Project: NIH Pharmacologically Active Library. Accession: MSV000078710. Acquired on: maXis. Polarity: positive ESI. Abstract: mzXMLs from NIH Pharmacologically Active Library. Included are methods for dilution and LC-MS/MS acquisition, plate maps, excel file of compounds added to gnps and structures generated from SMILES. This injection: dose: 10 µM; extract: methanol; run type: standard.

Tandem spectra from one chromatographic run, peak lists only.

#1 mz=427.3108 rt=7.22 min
<pre>
103.051, 57.8
122.104, 90.6
182.910, 50.0
185.116, 62.5
189.904, 43.8
212.126, 62.5
217.197, 79.7
267.183, 46.9
270.220, 57.8
292.136, 60.9
309.277, 42.2
322.302, 20.3
337.385, 100.0
337.751, 62.5
381.292, 75.0
383.175, 51.6
383.226, 29.7
398.381, 75.0
400.991, 32.8
425.297, 40.6
</pre>

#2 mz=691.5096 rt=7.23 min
<pre>
125.005, 5.5
206.119, 5.1
226.963, 5.0
234.945, 5.7
239.093, 5.7
253.177, 3.7
257.132, 4.5
329.127, 4.3
334.176, 4.5
337.093, 4.1
383.148, 5.9
410.327, 4.7
439.188, 7.3
454.552, 4.7
460.175, 6.8
480.290, 3.8
495.260, 4.9
503.212, 4.7
515.339, 4.9
529.331, 5.6
546.069, 3.7
551.327, 7.9
588.295, 3.6
605.420, 4.5
609.865, 3.6
621.400, 4.1
647.406, 4.2
651.459, 3.7
664.487, 3.8
667.518, 4.1
683.049, 4.5
687.222, 4.0
687.445, 16.9
688.440, 45.1
689.456, 3.7
691.500, 100.0
</pre>

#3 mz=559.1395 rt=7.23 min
<pre>
109.101, 21.1
122.929, 43.8
142.943, 30.7
155.910, 54.4
171.050, 23.7
203.178, 36.8
225.072, 25.4
227.137, 30.7
238.297, 21.1
254.782, 29.0
255.151, 30.7
277.834, 41.2
287.147, 29.8
325.056, 23.7
335.122, 22.8
339.172, 19.3
357.065, 34.2
360.817, 31.6
383.685, 29.0
401.792, 28.1
415.272, 37.7
454.001, 29.8
458.307, 32.4
461.217, 27.2
479.331, 22.8
506.593, 33.3
511.330, 19.3
513.267, 32.4
517.338, 22.8
518.343, 24.6
519.350, 21.9
522.552, 29.0
548.211, 16.7
556.354, 44.7
556.556, 29.8
559.134, 100.0
</pre>

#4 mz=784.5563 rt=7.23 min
<pre>
90.083, 8.2
97.108, 9.7
107.072, 8.4
108.098, 10.4
118.086, 9.5
118.122, 8.1
122.097, 100.0
123.101, 7.2
124.091, 16.5
139.883, 7.3
157.098, 9.0
176.139, 8.1
184.883, 7.7
323.103, 9.7
401.752, 7.7
409.203, 7.0
429.432, 8.6
439.202, 10.9
455.252, 8.4
456.286, 8.2
467.681, 7.2
492.386, 7.0
495.066, 9.3
495.263, 11.7
496.259, 7.9
507.871, 6.8
551.311, 7.2
552.320, 7.3
609.393, 7.7
664.467, 9.7
685.444, 17.6
686.438, 11.7
687.457, 6.8
765.459, 13.4
779.103, 7.0
781.987, 7.5
</pre>

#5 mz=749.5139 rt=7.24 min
<pre>
80.963, 14.9
115.085, 24.2
243.170, 18.5
248.064, 21.0
260.761, 19.0
263.038, 21.0
275.130, 14.1
299.100, 15.7
320.226, 15.3
407.397, 12.9
444.748, 12.9
487.334, 12.1
496.245, 14.5
498.269, 11.3
517.519, 14.1
534.812, 12.1
536.752, 14.1
558.083, 22.2
566.654, 16.1
578.292, 21.4
607.411, 15.3
648.435, 14.5
649.393, 12.5
685.420, 100.0
686.434, 36.3
686.483, 23.4
687.060, 17.7
688.459, 11.7
703.463, 12.1
707.419, 16.9
710.365, 17.7
711.416, 13.3
734.512, 14.5
735.046, 11.7
737.503, 16.9
747.515, 12.9
</pre>

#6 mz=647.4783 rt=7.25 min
<pre>
133.085, 84.9
165.166, 100.0
176.005, 73.6
202.045, 84.9
219.187, 81.1
238.964, 69.8
244.939, 49.1
295.011, 54.7
319.187, 73.6
334.078, 100.0
369.286, 90.6
407.891, 49.1
409.275, 56.6
448.159, 49.1
456.242, 73.6
465.252, 92.5
473.839, 51.0
478.886, 84.9
502.431, 66.1
511.452, 66.1
518.674, 71.7
528.278, 52.8
543.333, 64.1
543.384, 71.7
554.107, 60.4
561.270, 64.1
561.412, 62.3
561.459, 81.1
562.426, 77.4
568.104, 51.0
570.279, 58.5
570.512, 84.9
600.986, 69.8
617.413, 75.5
617.448, 54.7
644.568, 51.0
</pre>

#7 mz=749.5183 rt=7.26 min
<pre>
177.100, 16.1
185.883, 13.1
198.129, 11.7
326.302, 13.1
371.170, 12.4
389.226, 9.5
414.267, 10.6
424.858, 13.1
439.198, 16.8
467.337, 9.5
474.012, 9.9
479.993, 13.9
485.999, 16.4
495.261, 9.9
510.350, 9.5
551.337, 8.0
563.380, 7.7
570.835, 12.8
573.087, 11.3
591.664, 15.0
607.387, 11.3
635.430, 9.9
664.333, 8.4
685.215, 11.7
685.430, 100.0
685.672, 14.2
686.442, 15.0
687.519, 7.7
690.340, 8.8
706.165, 16.1
707.382, 10.9
709.384, 8.8
710.418, 12.0
727.458, 9.5
745.557, 10.6
747.466, 10.9
</pre>

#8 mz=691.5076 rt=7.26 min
<pre>
117.052, 15.0
171.107, 15.6
197.074, 9.0
216.930, 11.3
233.948, 8.6
251.051, 12.0
283.828, 12.6
305.171, 5.3
309.137, 12.6
334.919, 13.6
363.165, 9.6
368.223, 11.6
371.929, 14.0
383.122, 12.0
385.176, 9.6
410.290, 6.0
419.220, 6.3
427.372, 12.6
439.204, 8.6
440.198, 12.6
460.828, 10.0
466.498, 8.3
567.734, 15.6
605.427, 24.3
607.384, 18.6
659.219, 9.6
667.744, 14.3
685.845, 13.6
687.439, 25.9
687.465, 16.3
687.645, 9.6
688.104, 6.3
688.440, 100.0
688.694, 6.3
689.426, 29.2
689.509, 12.3
</pre>

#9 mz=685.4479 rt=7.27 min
<pre>
328.088, 63.5
385.153, 60.1
440.212, 89.0
441.209, 69.5
496.274, 100.0
497.281, 59.3
608.399, 52.5
</pre>

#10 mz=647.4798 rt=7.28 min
<pre>
117.090, 64.1
134.090, 96.2
154.015, 81.1
156.951, 67.9
170.935, 71.7
175.135, 100.0
175.947, 71.7
185.891, 26.4
266.806, 56.6
283.191, 96.2
291.222, 75.5
295.069, 49.0
309.134, 64.1
332.882, 45.3
364.182, 49.0
378.724, 56.6
391.968, 64.1
403.190, 67.9
413.255, 56.6
487.822, 45.3
548.649, 20.7
559.137, 83.0
561.365, 52.8
562.380, 49.0
586.371, 47.2
603.214, 39.6
603.424, 39.6
604.417, 69.8
644.559, 75.5
645.080, 84.9
645.399, 79.2
645.459, 67.9
645.820, 52.8
</pre>

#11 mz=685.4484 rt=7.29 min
<pre>
147.118, 71.3
440.203, 69.5
441.220, 81.5
497.269, 100.0
552.335, 69.5
553.340, 73.1
</pre>

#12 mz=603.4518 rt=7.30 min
<pre>
187.820, 9.8
204.101, 14.3
220.181, 15.4
230.080, 15.7
235.128, 14.0
236.935, 7.7
240.928, 14.7
273.124, 13.3
293.151, 15.4
353.124, 11.9
400.282, 8.4
410.133, 10.1
413.437, 11.9
447.249, 10.1
457.340, 13.6
457.753, 11.5
465.312, 11.5
500.404, 12.6
501.785, 12.9
506.338, 8.4
507.898, 9.8
511.380, 9.4
517.347, 10.8
517.402, 13.3
518.348, 9.4
518.398, 10.8
548.146, 7.7
561.431, 10.8
565.459, 10.1
582.103, 21.3
588.324, 21.0
600.781, 18.2
603.446, 100.0
</pre>

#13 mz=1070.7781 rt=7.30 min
<pre>
115.081, 7.9
122.054, 9.1
132.981, 9.1
134.838, 8.5
162.081, 10.0
164.102, 9.4
179.130, 8.1
180.033, 8.5
192.134, 8.1
206.780, 9.1
221.172, 26.8
236.167, 12.6
250.174, 27.2
260.752, 8.1
261.992, 8.1
266.176, 26.0
268.926, 8.1
287.113, 8.1
320.875, 8.3
381.276, 8.9
404.286, 11.2
405.287, 8.3
406.289, 15.9
414.150, 10.4
456.910, 8.9
558.422, 8.7
667.924, 9.1
685.009, 10.0
685.431, 100.0
685.543, 8.7
686.439, 52.4
687.424, 18.5
687.488, 8.7
688.438, 15.9
754.726, 9.6
1067.998, 10.2
</pre>

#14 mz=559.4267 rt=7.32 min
<pre>
112.122, 43.3
135.917, 29.9
225.158, 29.9
262.158, 39.2
275.101, 57.7
288.207, 34.0
289.150, 48.4
291.687, 53.6
301.158, 28.9
301.210, 100.0
303.213, 36.1
359.367, 25.8
364.167, 39.2
385.253, 40.2
394.181, 34.0
394.236, 31.9
409.251, 43.3
433.003, 28.9
453.246, 35.0
473.319, 29.9
474.320, 43.3
475.235, 39.2
479.911, 54.6
497.860, 27.8
509.959, 24.7
511.281, 34.0
513.358, 37.1
516.329, 30.9
516.673, 51.5
517.330, 51.5
525.322, 40.2
535.254, 40.2
542.281, 53.6
543.435, 24.7
551.356, 40.2
557.580, 31.9
</pre>

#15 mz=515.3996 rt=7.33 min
<pre>
95.085, 59.7
102.073, 56.5
107.086, 64.5
109.103, 61.3
121.060, 71.0
122.089, 80.6
131.099, 59.7
143.024, 54.8
162.101, 75.8
200.016, 51.6
203.101, 66.1
239.238, 71.0
241.061, 53.2
251.231, 100.0
257.249, 56.5
286.190, 72.6
298.243, 62.9
304.157, 77.4
307.100, 61.3
320.935, 82.3
344.958, 66.1
366.209, 54.8
370.284, 48.4
374.178, 48.4
385.200, 74.2
389.988, 58.1
397.694, 50.0
409.239, 53.2
418.088, 48.4
441.276, 58.1
455.019, 69.4
475.131, 80.6
477.394, 61.3
499.869, 75.8
</pre>

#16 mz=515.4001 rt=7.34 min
<pre>
129.987, 41.5
147.080, 100.0
152.111, 43.1
155.074, 63.1
164.906, 24.6
184.886, 41.5
219.210, 55.4
240.230, 70.8
275.256, 55.4
326.245, 50.8
350.183, 52.3
357.035, 53.8
377.160, 49.2
387.089, 57.0
394.201, 46.2
423.026, 73.9
426.377, 55.4
426.710, 41.5
437.325, 43.1
457.204, 70.8
467.453, 66.2
476.273, 78.5
508.333, 30.8
512.335, 60.0
</pre>

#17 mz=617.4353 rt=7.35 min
<pre>
133.075, 72.0
177.145, 68.0
220.184, 80.0
240.138, 98.0
300.292, 74.0
342.239, 100.0
365.300, 68.0
381.198, 74.0
383.031, 66.0
388.841, 60.0
389.234, 54.0
435.209, 90.0
440.987, 54.0
444.354, 58.0
471.027, 48.0
479.715, 70.0
487.518, 90.0
489.071, 86.0
496.706, 92.0
497.461, 92.0
501.491, 56.0
531.398, 72.0
538.399, 58.0
571.414, 96.0
576.417, 60.0
577.436, 62.0
579.120, 66.0
600.474, 82.0
601.094, 64.0
613.862, 82.0
613.902, 90.0
615.441, 74.0
615.570, 54.0
615.822, 70.0
</pre>

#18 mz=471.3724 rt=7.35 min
<pre>
127.023, 56.1
135.115, 46.3
137.012, 43.9
147.118, 45.1
171.102, 21.9
205.839, 36.6
250.058, 100.0
270.800, 51.2
295.996, 39.0
300.157, 36.6
306.113, 53.6
307.104, 47.5
311.897, 63.4
326.220, 65.8
329.727, 23.2
331.322, 51.2
342.228, 45.1
346.138, 56.1
362.191, 52.4
363.175, 41.4
363.201, 43.9
386.408, 41.4
413.283, 26.8
418.255, 52.4
422.355, 18.3
435.911, 17.1
442.338, 63.4
466.765, 37.8
468.245, 30.5
469.090, 29.3
469.287, 43.9
</pre>

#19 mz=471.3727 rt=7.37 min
<pre>
99.075, 37.5
111.083, 25.0
132.095, 28.3
133.977, 25.8
147.122, 65.8
149.083, 42.5
156.017, 31.7
158.911, 38.3
160.005, 30.8
193.899, 35.0
197.829, 31.7
200.100, 30.8
200.861, 25.0
210.061, 39.2
211.141, 36.7
249.143, 37.5
250.062, 36.7
251.063, 50.0
252.870, 31.7
291.008, 39.2
304.886, 25.0
306.130, 98.3
307.128, 28.3
320.151, 25.0
320.237, 28.3
322.259, 33.3
325.257, 29.2
332.134, 37.5
362.184, 100.0
363.177, 37.5
409.396, 35.0
438.983, 26.7
443.854, 25.8
458.294, 29.2
469.322, 30.8
469.352, 34.2
</pre>

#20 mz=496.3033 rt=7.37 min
<pre>
115.964, 45.1
136.909, 49.0
141.050, 84.3
185.888, 47.0
194.870, 60.8
222.120, 70.6
226.942, 58.8
231.789, 58.8
247.935, 43.1
268.724, 96.1
280.314, 78.5
294.184, 64.7
310.924, 66.7
311.145, 68.6
357.208, 100.0
360.190, 66.7
369.901, 82.3
381.155, 68.6
381.186, 58.8
408.233, 25.5
411.137, 62.8
422.883, 92.2
429.271, 52.9
471.303, 62.8
481.289, 49.0
488.934, 23.5
493.256, 60.8
494.570, 62.8
</pre>

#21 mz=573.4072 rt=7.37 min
<pre>
117.097, 94.1
131.156, 76.5
205.043, 54.9
219.178, 76.5
252.877, 90.2
257.094, 64.7
271.150, 64.7
278.249, 54.9
296.099, 92.1
309.105, 88.2
337.074, 90.2
346.783, 90.2
352.761, 52.9
371.166, 76.5
399.299, 60.8
433.450, 43.1
456.293, 51.0
488.661, 58.8
496.275, 74.5
527.368, 82.3
529.706, 100.0
535.231, 51.0
553.278, 56.9
570.388, 49.0
570.854, 88.2
</pre>

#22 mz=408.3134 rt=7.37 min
<pre>
107.074, 38.5
139.826, 9.6
153.839, 14.1
160.095, 41.5
164.095, 24.4
178.833, 8.9
187.111, 21.5
198.115, 33.3
202.894, 8.9
206.145, 20.7
221.177, 31.1
228.814, 14.1
230.089, 40.0
248.161, 27.4
249.165, 21.5
250.178, 100.0
274.246, 30.4
276.244, 12.6
277.154, 11.9
278.083, 20.0
295.223, 33.3
300.130, 40.0
314.161, 20.7
368.208, 37.0
390.153, 24.4
</pre>

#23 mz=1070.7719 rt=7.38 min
<pre>
86.943, 4.4
146.981, 4.6
164.110, 10.1
178.121, 4.7
192.135, 6.5
197.846, 6.0
206.145, 6.2
220.165, 4.2
220.760, 4.2
221.142, 4.4
221.171, 23.6
222.178, 8.3
236.155, 7.8
248.168, 4.5
249.170, 4.2
249.972, 5.5
250.176, 26.4
266.173, 20.7
294.163, 4.6
373.051, 4.2
406.096, 4.6
406.313, 5.1
408.277, 4.4
491.027, 4.6
496.302, 4.4
531.131, 6.1
577.703, 5.3
595.301, 4.5
611.517, 4.7
621.857, 4.6
685.432, 100.0
686.438, 44.2
686.523, 4.5
687.440, 20.9
858.422, 4.8
858.714, 4.8
</pre>

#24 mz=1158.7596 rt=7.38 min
<pre>
134.992, 9.4
200.858, 13.9
226.942, 10.9
256.966, 10.4
266.981, 10.9
269.867, 13.2
325.885, 8.9
376.781, 12.7
381.171, 10.1
391.900, 9.1
405.896, 10.1
419.264, 8.9
430.455, 8.6
432.887, 12.7
435.238, 8.9
495.314, 10.1
496.152, 10.1
496.293, 100.0
496.462, 9.4
497.296, 37.2
516.329, 13.4
537.342, 8.6
551.327, 11.1
603.296, 10.4
608.402, 10.4
612.044, 9.6
685.432, 78.0
686.436, 44.0
687.454, 10.4
735.715, 10.4
868.992, 11.9
893.683, 12.9
935.416, 10.6
984.335, 9.6
1113.707, 11.4
1156.615, 9.9
</pre>

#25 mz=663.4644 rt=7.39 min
<pre>
147.116, 6.9
245.073, 3.2
251.046, 16.3
307.103, 8.4
308.109, 6.4
327.075, 26.5
328.080, 6.5
363.174, 3.2
383.140, 76.8
384.140, 26.7
385.142, 6.4
439.204, 97.9
440.201, 35.2
495.265, 100.0
496.269, 26.4
497.265, 5.9
551.328, 39.6
552.326, 17.4
553.333, 9.0
607.389, 12.7
608.395, 7.4
609.381, 3.3
661.442, 4.1
661.455, 3.0
</pre>

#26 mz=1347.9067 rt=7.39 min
<pre>
685.434, 100.0
686.438, 37.9
687.440, 10.9
</pre>

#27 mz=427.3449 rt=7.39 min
<pre>
66.936, 8.7
95.083, 10.5
115.124, 9.0
140.029, 6.2
144.052, 2.2
175.032, 9.0
227.140, 11.7
250.178, 8.2
250.200, 3.2
261.127, 9.0
301.987, 13.0
311.124, 11.2
318.718, 10.7
325.239, 7.5
366.228, 8.5
376.862, 8.7
385.215, 8.0
386.799, 5.2
393.201, 11.5
413.214, 7.7
424.403, 9.0
427.339, 100.0
</pre>

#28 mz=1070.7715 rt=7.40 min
<pre>
150.093, 11.5
164.099, 8.7
177.977, 8.1
178.118, 8.9
192.133, 9.1
193.141, 8.7
220.173, 8.1
221.177, 23.6
236.157, 10.9
250.177, 14.7
252.193, 8.9
254.173, 8.1
267.173, 9.1
295.175, 8.7
317.213, 8.1
326.802, 8.5
345.246, 9.5
362.303, 8.7
371.104, 8.5
391.833, 8.1
405.054, 10.3
407.316, 11.5
409.190, 8.5
413.263, 8.1
413.370, 9.3
433.102, 10.1
523.372, 8.1
570.731, 8.9
663.431, 9.1
684.745, 10.1
685.437, 100.0
686.440, 64.3
687.447, 28.2
729.434, 9.3
822.478, 8.3
927.841, 8.3
</pre>

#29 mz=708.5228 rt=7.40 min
<pre>
109.099, 19.8
151.969, 16.3
274.797, 14.3
324.138, 16.7
327.075, 17.1
328.084, 13.6
376.295, 15.5
383.140, 41.9
384.137, 17.8
385.157, 16.3
389.229, 20.2
439.207, 82.6
440.211, 38.8
441.207, 19.8
444.727, 17.8
495.263, 53.5
496.270, 27.9
497.254, 18.2
497.284, 23.6
497.318, 18.6
542.813, 16.3
551.318, 100.0
552.326, 21.3
606.341, 17.4
607.390, 77.5
608.404, 33.3
617.873, 16.7
664.478, 16.7
669.483, 20.2
687.468, 25.2
705.471, 24.0
705.510, 15.9
706.381, 17.1
706.465, 16.7
706.485, 14.3
706.530, 15.9
</pre>

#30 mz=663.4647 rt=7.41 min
<pre>
133.080, 3.1
147.117, 7.5
184.888, 4.3
251.043, 10.8
307.109, 16.2
327.078, 35.0
328.085, 6.6
363.172, 4.0
383.140, 83.0
384.145, 19.9
385.146, 4.9
439.202, 82.6
440.207, 44.5
441.215, 5.8
495.266, 100.0
496.268, 41.4
497.268, 6.5
551.327, 46.1
552.335, 20.9
607.387, 14.4
608.391, 6.2
642.453, 3.1
661.443, 6.1
</pre>

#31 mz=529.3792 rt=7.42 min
<pre>
97.045, 65.4
119.089, 98.1
140.142, 82.7
141.865, 82.7
172.106, 57.7
184.888, 75.0
186.880, 75.0
215.166, 82.7
231.144, 92.3
237.843, 55.8
245.154, 84.7
268.209, 88.5
269.145, 55.8
278.036, 51.9
287.298, 65.4
293.065, 69.3
308.259, 75.0
311.300, 67.3
346.168, 86.6
359.295, 65.4
403.738, 73.1
411.473, 61.6
417.290, 55.8
441.317, 84.7
463.370, 78.9
472.389, 48.1
474.073, 80.8
474.307, 46.2
483.348, 71.2
483.379, 100.0
484.162, 75.0
509.145, 61.6
510.332, 80.8
519.736, 63.5
526.390, 53.9
526.422, 84.7
</pre>

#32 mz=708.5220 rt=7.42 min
<pre>
127.115, 28.1
216.171, 29.5
273.173, 20.0
305.119, 28.6
307.104, 21.4
307.781, 21.9
327.068, 22.4
327.094, 20.0
357.814, 21.4
383.136, 46.2
394.039, 21.4
437.829, 18.6
439.204, 46.2
440.198, 32.4
491.318, 25.2
492.819, 19.5
495.265, 100.0
496.267, 67.6
496.317, 21.9
497.286, 21.9
534.113, 20.0
551.329, 99.0
552.326, 53.3
607.382, 64.7
608.393, 51.9
609.395, 33.3
663.450, 50.0
664.449, 31.0
669.432, 34.8
669.469, 25.7
679.408, 19.5
686.794, 24.3
687.474, 46.2
705.467, 31.4
706.490, 27.6
708.515, 22.9
</pre>

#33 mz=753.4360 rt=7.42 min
<pre>
117.084, 8.7
253.875, 13.7
289.147, 11.7
301.165, 10.4
325.250, 9.3
331.152, 11.5
337.861, 10.1
365.212, 10.9
379.227, 9.6
419.212, 10.9
463.961, 9.6
495.270, 9.6
522.685, 9.8
546.102, 10.7
551.777, 9.6
556.729, 11.2
607.395, 9.6
627.927, 10.9
681.879, 9.3
685.432, 100.0
685.516, 10.4
686.075, 10.7
686.439, 49.2
687.434, 10.4
687.476, 11.2
691.884, 9.0
693.319, 11.5
703.470, 10.4
709.390, 11.2
712.361, 11.5
720.485, 9.3
750.849, 10.4
751.154, 9.6
751.496, 9.8
751.599, 12.3
753.447, 10.1
</pre>

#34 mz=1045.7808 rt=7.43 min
<pre>
186.097, 12.9
219.140, 12.1
224.976, 10.5
226.951, 11.0
243.931, 9.6
269.867, 12.1
287.008, 12.1
308.707, 10.5
343.238, 13.4
366.350, 9.6
379.304, 11.5
380.200, 9.9
382.151, 10.2
383.223, 35.1
383.309, 92.5
384.153, 13.4
384.232, 16.9
384.314, 26.5
385.231, 23.9
387.278, 10.2
389.308, 12.3
397.214, 12.3
421.117, 11.5
424.932, 11.5
432.746, 12.1
449.133, 10.7
461.127, 11.3
663.457, 13.1
664.460, 11.8
685.433, 100.0
686.432, 30.0
687.442, 11.5
692.093, 15.3
724.722, 10.7
742.588, 10.5
875.594, 11.3
</pre>

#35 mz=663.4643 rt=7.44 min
<pre>
147.116, 4.8
251.046, 10.1
252.050, 3.7
307.110, 7.2
327.077, 32.2
328.083, 6.6
329.082, 3.0
363.173, 4.8
383.141, 59.2
384.141, 21.4
385.145, 3.6
439.203, 70.4
440.203, 21.1
441.212, 11.0
495.264, 100.0
496.270, 22.2
497.271, 6.1
551.330, 40.3
552.331, 23.0
607.386, 7.1
608.396, 4.2
609.405, 3.5
661.452, 3.8
</pre>

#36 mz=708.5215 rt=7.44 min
<pre>
236.032, 27.8
251.054, 44.9
307.104, 30.1
308.116, 26.7
332.842, 28.4
337.082, 26.1
352.832, 26.1
363.244, 22.7
383.141, 59.1
384.148, 22.7
416.246, 23.9
428.962, 23.3
439.201, 60.8
439.400, 27.3
440.208, 30.1
441.206, 30.1
466.219, 22.7
495.263, 100.0
496.272, 61.4
497.293, 36.4
520.008, 25.0
540.354, 25.0
551.321, 61.9
552.338, 33.5
553.316, 24.4
556.321, 27.8
573.501, 23.9
589.396, 24.4
607.389, 62.5
608.402, 34.7
663.452, 23.9
664.458, 62.5
670.449, 23.3
687.463, 35.2
705.480, 30.7
706.468, 43.2
</pre>

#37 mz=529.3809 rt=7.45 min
<pre>
108.079, 68.7
158.959, 95.9
180.078, 83.3
182.888, 54.2
183.918, 100.0
184.875, 77.1
189.014, 29.2
199.161, 95.9
201.121, 68.7
226.969, 85.4
331.848, 77.1
333.198, 66.7
342.018, 83.3
352.675, 77.1
357.129, 68.7
411.315, 22.9
415.167, 87.5
448.129, 62.5
452.759, 95.9
482.381, 85.4
483.365, 58.3
484.289, 66.7
511.380, 87.5
511.515, 60.4
</pre>

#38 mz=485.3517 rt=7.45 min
<pre>
97.106, 100.0
131.058, 95.7
131.838, 26.1
184.886, 91.3
191.179, 84.8
232.975, 71.7
238.171, 69.6
240.156, 63.0
292.878, 52.2
318.341, 41.3
325.117, 76.1
326.320, 58.7
342.799, 50.0
353.269, 87.0
375.210, 28.3
404.802, 82.6
439.342, 65.2
440.352, 63.0
441.668, 28.3
469.370, 56.5
478.921, 37.0
482.478, 100.0
483.287, 80.4
483.365, 41.3
483.418, 52.2
</pre>

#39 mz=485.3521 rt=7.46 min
<pre>
100.890, 12.1
105.071, 18.4
107.969, 18.0
124.085, 11.3
172.871, 13.7
175.037, 14.1
200.142, 16.8
200.853, 15.2
205.026, 19.9
212.862, 15.2
224.875, 12.5
231.858, 17.2
237.140, 16.0
256.169, 15.6
256.217, 12.9
265.192, 11.7
282.113, 18.0
283.847, 11.3
291.249, 20.7
312.980, 16.4
341.245, 10.5
342.265, 14.1
355.228, 22.7
376.244, 14.1
402.922, 19.5
403.146, 16.4
409.239, 14.1
424.899, 14.8
439.333, 25.8
442.011, 13.3
464.428, 12.5
482.298, 14.8
483.336, 21.9
483.372, 25.4
483.475, 13.3
485.346, 100.0
</pre>

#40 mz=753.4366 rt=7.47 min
<pre>
94.059, 20.6
107.973, 24.4
118.969, 20.0
163.065, 21.1
199.099, 26.1
210.090, 23.9
242.962, 19.4
346.812, 25.6
376.190, 22.2
377.194, 20.0
384.134, 21.7
390.860, 20.6
439.212, 22.2
453.284, 25.0
487.808, 20.0
538.509, 20.0
564.660, 27.2
623.888, 21.1
638.398, 21.7
647.426, 19.4
667.054, 20.0
677.929, 21.7
685.026, 22.2
685.440, 92.2
685.850, 20.6
686.437, 100.0
687.455, 46.7
691.888, 31.1
709.365, 20.6
734.026, 20.0
749.440, 23.9
749.527, 32.2
750.525, 23.3
750.582, 39.5
751.481, 21.1
751.765, 26.7
</pre>
